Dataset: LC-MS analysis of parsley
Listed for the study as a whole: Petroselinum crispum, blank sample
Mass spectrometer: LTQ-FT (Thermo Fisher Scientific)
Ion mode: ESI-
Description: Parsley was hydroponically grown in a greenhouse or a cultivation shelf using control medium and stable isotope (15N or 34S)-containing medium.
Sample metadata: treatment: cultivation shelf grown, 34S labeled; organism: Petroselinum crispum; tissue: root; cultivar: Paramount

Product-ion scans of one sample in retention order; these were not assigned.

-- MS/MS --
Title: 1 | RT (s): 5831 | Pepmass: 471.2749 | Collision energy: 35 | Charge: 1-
n	Ion m/z	Relative
1	159.893	8
2	174.982	33
3	176.030	4
4	193.089	2
5	295.064	2
6	371.346	20
7	372.386	5
8	426.225	2
9	427.405	3
10	428.323	3
11	439.362	100
12	440.363	35
13	453.496	2
14	454.441	1
15	457.399	3

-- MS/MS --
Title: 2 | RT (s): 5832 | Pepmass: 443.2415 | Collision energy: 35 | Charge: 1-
n	Ion m/z	Relative
1	243.019	15
2	271.156	18
3	293.099	22
4	326.996	14
5	335.374	21
6	343.138	17
7	353.310	28
8	355.197	20
9	359.173	25
10	369.290	52
11	387.417	100
12	389.279	67
13	397.264	34
14	399.428	79
15	407.377	47
16	424.661	23
17	425.422	73
18	427.403	15

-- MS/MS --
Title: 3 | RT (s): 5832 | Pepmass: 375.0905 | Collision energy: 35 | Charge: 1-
n	Ion m/z	Relative
1	116.881	100
2	172.885	2
3	188.071	2
4	247.226	2
5	249.918	1
6	258.212	1
7	259.010	1
8	279.896	1
9	291.257	1
10	330.291	3
11	332.374	4
12	339.382	1
13	340.264	2
14	343.205	3
15	344.343	1
16	345.333	3
17	347.073	2
18	357.415	21

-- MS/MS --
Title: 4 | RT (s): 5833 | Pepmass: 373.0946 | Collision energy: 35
n	Ion m/z	Relative
1	114.915	91
2	162.959	2
3	215.259	4
4	267.335	4
5	273.262	2
6	276.082	2
7	299.314	2
8	311.259	3
9	327.306	4
10	329.318	19
11	337.403	7
12	353.107	2
13	354.266	19
14	355.356	100
15	356.247	14
16	357.172	7
17	358.754	2
18	370.698	3

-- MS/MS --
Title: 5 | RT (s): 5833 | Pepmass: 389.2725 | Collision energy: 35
n	Ion m/z	Relative
1	134.909	1
2	345.206	1
3	371.310	100
4	372.414	10
5	373.273	10
6	374.285	2

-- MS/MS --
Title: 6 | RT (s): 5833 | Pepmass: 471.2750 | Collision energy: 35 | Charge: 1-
n	Ion m/z	Relative
1	160.037	5
2	161.053	1
3	175.013	36
4	176.081	4
5	193.093	2
6	371.414	19
7	372.343	9
8	426.203	1
9	428.238	9
10	436.294	1
11	439.344	100
12	440.356	47
13	441.403	1
14	453.408	6
15	454.285	2
16	457.696	2

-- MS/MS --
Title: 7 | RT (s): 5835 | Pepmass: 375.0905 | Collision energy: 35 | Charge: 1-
n	Ion m/z	Relative
1	116.896	100
2	143.932	2
3	154.878	1
4	175.017	2
5	258.152	2
6	263.156	3
7	317.963	2
8	323.147	2
9	325.357	2
10	330.046	3
11	331.185	3
12	331.862	5
13	340.230	3
14	343.294	5
15	344.147	3
16	347.239	3
17	357.116	12
18	358.201	6

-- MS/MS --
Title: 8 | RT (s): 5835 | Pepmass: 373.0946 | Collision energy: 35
n	Ion m/z	Relative
1	114.892	100
2	189.063	2
3	203.199	2
4	210.243	2
5	219.152	2
6	288.304	2
7	289.145	3
8	301.193	4
9	304.313	2
10	309.200	2
11	327.272	11
12	328.884	12
13	337.342	6
14	342.906	2
15	344.280	6
16	354.809	43
17	356.419	3
18	357.278	5

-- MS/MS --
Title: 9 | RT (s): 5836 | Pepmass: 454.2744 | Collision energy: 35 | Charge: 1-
n	Ion m/z	Relative
1	369.810	1
2	407.498	11
3	408.349	100
4	410.408	2
5	435.799	9
6	436.506	2

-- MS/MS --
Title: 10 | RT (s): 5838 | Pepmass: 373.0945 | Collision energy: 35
n	Ion m/z	Relative
1	114.840	100
2	139.019	2
3	177.107	3
4	210.235	2
5	218.939	4
6	283.012	3
7	288.066	3
8	289.218	3
9	301.334	3
10	313.173	2
11	327.153	5
12	328.402	3
13	329.238	14
14	337.731	5
15	353.342	5
16	355.257	91
17	356.058	4
18	357.182	13

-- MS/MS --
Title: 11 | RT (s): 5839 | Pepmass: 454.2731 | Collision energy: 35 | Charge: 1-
n	Ion m/z	Relative
1	407.764	14
2	408.494	100
3	435.935	5

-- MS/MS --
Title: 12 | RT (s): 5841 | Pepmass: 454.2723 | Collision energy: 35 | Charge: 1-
n	Ion m/z	Relative
1	408.324	100
2	410.250	1
3	436.173	5

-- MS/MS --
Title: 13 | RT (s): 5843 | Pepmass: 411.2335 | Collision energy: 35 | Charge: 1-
n	Ion m/z	Relative
1	227.101	4
2	242.147	4
3	253.124	5
4	299.263	7
5	327.396	7
6	339.343	100
7	351.280	7
8	365.201	33
9	367.240	41
10	368.869	9
11	375.237	5
12	390.341	10
13	391.667	40
14	392.471	78
15	393.462	49
16	395.189	7
17	396.421	10
18	402.072	5

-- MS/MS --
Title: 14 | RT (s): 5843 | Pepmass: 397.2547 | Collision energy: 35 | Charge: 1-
n	Ion m/z	Relative
1	130.826	11
2	144.847	5
3	194.938	10
4	207.144	7
5	219.194	5
6	285.059	7
7	317.122	5
8	325.232	28
9	329.153	6
10	335.362	23
11	337.220	10
12	343.234	100
13	351.334	8
14	353.135	31
15	359.073	9
16	365.357	5
17	379.212	64
18	380.100	10

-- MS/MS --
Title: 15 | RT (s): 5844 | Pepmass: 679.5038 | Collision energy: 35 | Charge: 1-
n	Ion m/z	Relative
1	271.236	100
2	339.404	21
3	406.886	20
4	423.369	27
5	435.154	25
6	439.312	17
7	545.262	30
8	595.134	37
9	596.052	20
10	599.593	16
11	615.394	40
12	621.839	40
13	622.682	34
14	633.287	29
15	635.343	81
16	657.457	47
17	661.427	93
18	662.158	35

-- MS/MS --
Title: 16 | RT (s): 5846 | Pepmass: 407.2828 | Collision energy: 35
n	Ion m/z	Relative
1	329.317	1
2	343.339	3
3	389.350	100

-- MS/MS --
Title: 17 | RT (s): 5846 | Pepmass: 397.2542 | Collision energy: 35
n	Ion m/z	Relative
1	141.055	7
2	228.025	8
3	237.169	7
4	241.166	7
5	285.060	7
6	312.978	12
7	317.256	14
8	335.300	14
9	337.185	17
10	343.418	100
11	351.279	17
12	353.361	37
13	355.413	7
14	361.164	33
15	366.976	14
16	377.059	9
17	379.185	59
18	380.068	7

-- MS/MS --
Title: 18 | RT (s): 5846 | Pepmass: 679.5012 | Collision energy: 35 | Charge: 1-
n	Ion m/z	Relative
1	271.329	50
2	323.400	14
3	334.879	14
4	366.229	14
5	451.239	18
6	535.382	13
7	605.349	14
8	607.676	14
9	625.256	11
10	631.275	33
11	632.722	34
12	633.614	37
13	635.494	69
14	636.210	16
15	649.507	30
16	651.082	19
17	661.641	100
18	663.168	16

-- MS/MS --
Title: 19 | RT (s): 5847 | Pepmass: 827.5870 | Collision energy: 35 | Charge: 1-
n	Ion m/z	Relative
1	269.080	11
2	308.188	14
3	313.189	20
4	497.253	8
5	553.495	11
6	609.212	18
7	649.780	13
8	699.634	13
9	743.213	22
10	762.969	42
11	773.644	10
12	780.934	100
13	781.724	83
14	783.478	20
15	790.703	44
16	791.537	62
17	792.618	22
18	809.062	26

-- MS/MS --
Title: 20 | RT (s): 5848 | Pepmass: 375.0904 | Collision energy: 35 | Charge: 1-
n	Ion m/z	Relative
1	138.995	20
2	155.047	23
3	164.839	17
4	174.982	11
5	193.075	10
6	202.894	6
7	220.924	36
8	252.930	8
9	257.312	11
10	258.989	6
11	276.291	22
12	287.960	6
13	293.261	30
14	309.165	15
15	333.376	6
16	343.358	32
17	356.144	100
18	357.128	74

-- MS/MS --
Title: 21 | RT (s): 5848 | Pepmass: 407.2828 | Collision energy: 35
n	Ion m/z	Relative
1	343.389	4
2	361.169	1
3	389.362	100

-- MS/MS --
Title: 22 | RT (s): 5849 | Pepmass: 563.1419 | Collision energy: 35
n	Ion m/z	Relative
1	225.073	1
2	269.074	100
3	307.062	1
4	311.041	4
5	391.355	1
6	413.250	2
7	431.271	30
8	435.924	1
9	443.117	7
10	473.283	1
11	507.409	1
12	519.419	1
13	545.436	3

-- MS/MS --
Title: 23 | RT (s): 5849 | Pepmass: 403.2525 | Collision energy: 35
n	Ion m/z	Relative
1	135.044	4
2	148.974	15
3	151.021	7
4	218.966	4
5	275.913	5
6	303.204	4
7	313.196	25
8	316.936	4
9	345.175	8
10	357.297	8
11	359.265	11
12	360.444	25
13	367.351	7
14	372.210	5
15	374.840	4
16	385.283	100
17	387.347	69
18	399.101	3

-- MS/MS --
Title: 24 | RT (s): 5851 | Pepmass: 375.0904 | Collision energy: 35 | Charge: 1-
n	Ion m/z	Relative
1	114.882	68
2	139.016	50
3	154.957	29
4	190.158	12
5	221.004	56
6	233.828	12
7	261.273	14
8	293.145	22
9	309.321	16
10	315.091	21
11	329.395	32
12	330.377	17
13	331.357	38
14	339.241	15
15	341.255	16
16	354.983	48
17	356.303	60
18	357.065	100

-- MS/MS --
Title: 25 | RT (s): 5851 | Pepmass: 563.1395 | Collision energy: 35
n	Ion m/z	Relative
1	217.159	1
2	255.251	2
3	269.049	100
4	270.050	1
5	311.126	4
6	391.295	2
7	409.310	1
8	413.039	1
9	431.239	19
10	434.665	1
11	443.177	6
12	467.227	1
13	477.270	1
14	491.583	1
15	503.538	2
16	519.569	2
17	544.460	1
18	545.444	2

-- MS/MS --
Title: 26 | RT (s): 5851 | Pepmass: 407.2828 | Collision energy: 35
n	Ion m/z	Relative
1	329.384	1
2	343.310	2
3	389.358	100

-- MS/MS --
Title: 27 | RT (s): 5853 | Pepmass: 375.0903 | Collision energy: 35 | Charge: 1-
n	Ion m/z	Relative
1	114.888	38
2	138.969	44
3	155.046	44
4	207.154	28
5	218.870	27
6	220.883	41
7	251.979	21
8	263.214	18
9	291.326	36
10	293.150	38
11	297.259	26
12	303.337	53
13	314.702	16
14	331.362	62
15	339.292	55
16	347.243	18
17	356.400	100
18	357.358	96

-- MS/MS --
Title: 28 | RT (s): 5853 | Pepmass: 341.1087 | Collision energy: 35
n	Ion m/z	Relative
1	100.975	6
2	113.026	18
3	118.963	14
4	149.052	10
5	160.905	13
6	179.050	100
7	182.928	5
8	183.990	6
9	185.013	8
10	213.163	4
11	255.174	7
12	268.259	7
13	272.257	10
14	286.817	9
15	297.118	27
16	313.204	13
17	323.315	80
18	325.144	17

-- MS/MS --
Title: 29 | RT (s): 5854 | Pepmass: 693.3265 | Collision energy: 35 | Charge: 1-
n	Ion m/z	Relative
1	239.249	5
2	267.013	5
3	268.048	53
4	269.147	100
5	270.097	10
6	282.838	8
7	310.976	6
8	356.209	7
9	401.283	4
10	413.302	12
11	524.039	6
12	563.180	6
13	609.451	3
14	649.653	11
15	654.423	7
16	674.739	13
17	675.729	6
18	677.358	5

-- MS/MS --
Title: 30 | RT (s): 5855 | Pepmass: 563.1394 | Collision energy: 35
n	Ion m/z	Relative
1	269.064	100
2	293.037	1
3	311.118	4
4	393.399	1
5	431.178	19
6	443.283	3
7	502.445	1
8	527.508	1
9	535.294	2
10	544.754	2
